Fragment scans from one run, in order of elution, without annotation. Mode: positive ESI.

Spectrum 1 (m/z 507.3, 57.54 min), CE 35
489.1 100
451.4 94
255.1 70
450.4 61
393.2 32
488.2 28
487.0 23
447.5 19
285.3 15
471.1 15
469.6 14
413.0 14
506.9 13
490.1 13
498.1 13
371.3 11
410.9 10
460.7 9

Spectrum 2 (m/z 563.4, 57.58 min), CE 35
429.4 100
505.4 92
545.2 84
487.3 52
331.3 48
371.3 43
488.4 29
387.3 29
329.3 28
273.1 27
389.2 27
445.5 27
506.4 22
546.3 21
475.1 21
448.7 19
544.5 19
449.4 16

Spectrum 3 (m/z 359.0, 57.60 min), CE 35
341.0 100
270.0 17
269.0 13
326.9 10
339.1 8
342.2 8
271.0 7
268.0 6
317.9 4
301.1 4
285.1 4
241.2 4
359.0 3
342.9 3
329.2 2
265.0 2
288.1 2
315.3 2

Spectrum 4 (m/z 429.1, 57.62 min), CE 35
341.0 100
318.9 6
358.8 6
410.4 5
411.2 5
358.0 4
369.2 1
385.2 1
335.0 1
387.7 1
315.0 1

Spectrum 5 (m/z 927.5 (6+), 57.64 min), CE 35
903.7 100
858.7 94
957.6 83
1196.9 83
1179.8 81
904.4 77
1179.1 72
1201.2 65
698.4 60
758.6 55
972.8 51
853.9 49
1013.2 43
886.3 42
1015.1 41
875.1 41
780.3 40
907.1 37

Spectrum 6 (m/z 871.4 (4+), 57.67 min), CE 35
1198.4 100
1087.6 46
799.3 42
544.4 38
1149.4 26
766.3 23
1055.8 22
1148.6 17
967.5 16
1199.4 13
1088.6 11
971.6 10
1021.8 10
545.1 9
728.4 9
594.2 8
853.9 8
828.1 8

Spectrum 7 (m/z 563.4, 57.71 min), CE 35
505.5 100
545.2 78
487.4 76
429.4 50
331.2 28
371.3 26
546.3 25
273.4 24
329.3 22
313.3 21
387.3 21
504.0 20
475.1 20
506.5 19
389.4 16
401.2 15
554.7 15
544.3 13

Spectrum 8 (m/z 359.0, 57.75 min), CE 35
341.1 100
270.0 18
269.0 13
340.2 12
327.0 9
271.1 8
317.7 5
315.0 5
287.8 4
313.1 3
268.1 3
265.1 3
331.2 3
273.3 3
299.2 3
339.0 3
330.2 2
302.1 2

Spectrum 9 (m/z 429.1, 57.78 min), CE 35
341.1 100
358.7 8
411.2 5
318.8 4
410.3 4
357.1 2
357.9 2
209.0 1
393.1 1
387.3 1
409.1 1
371.2 1
385.2 1
334.2 1

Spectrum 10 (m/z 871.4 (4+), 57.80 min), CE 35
799.1 100
1087.6 65
1148.6 45
971.8 40
1198.1 38
544.5 37
852.7 33
1198.7 23
707.6 20
1088.6 19
854.4 19
766.4 18
817.2 17
853.4 17
861.6 16
849.8 15
627.2 13
843.5 13

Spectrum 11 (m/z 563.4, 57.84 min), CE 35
505.4 100
487.4 80
545.4 72
429.4 67
544.6 47
371.4 45
331.2 43
445.2 32
506.4 31
475.1 29
430.4 25
389.5 23
329.1 22
273.1 21
527.1 18
546.5 14
449.0 14
387.3 12

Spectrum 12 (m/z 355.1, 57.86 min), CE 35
267.0 100
285.0 11
336.6 6
339.2 4
337.4 3
284.3 1
338.6 1
269.1 1

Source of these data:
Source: Homo sapiens
Mass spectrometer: Thermo LTQ XL
Treatment: exercise on treadmill
Fraction: gel slice E
Material: sweat
Method: gel loaded with 2ug_Protein
Run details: chromatography: Reversed phase; Easy-Spray PepMap 50µm x 150µm, 100Å, 2µm
Data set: The in-gel proteomic characterization of exercise-induced sweat - (part III)
Accession: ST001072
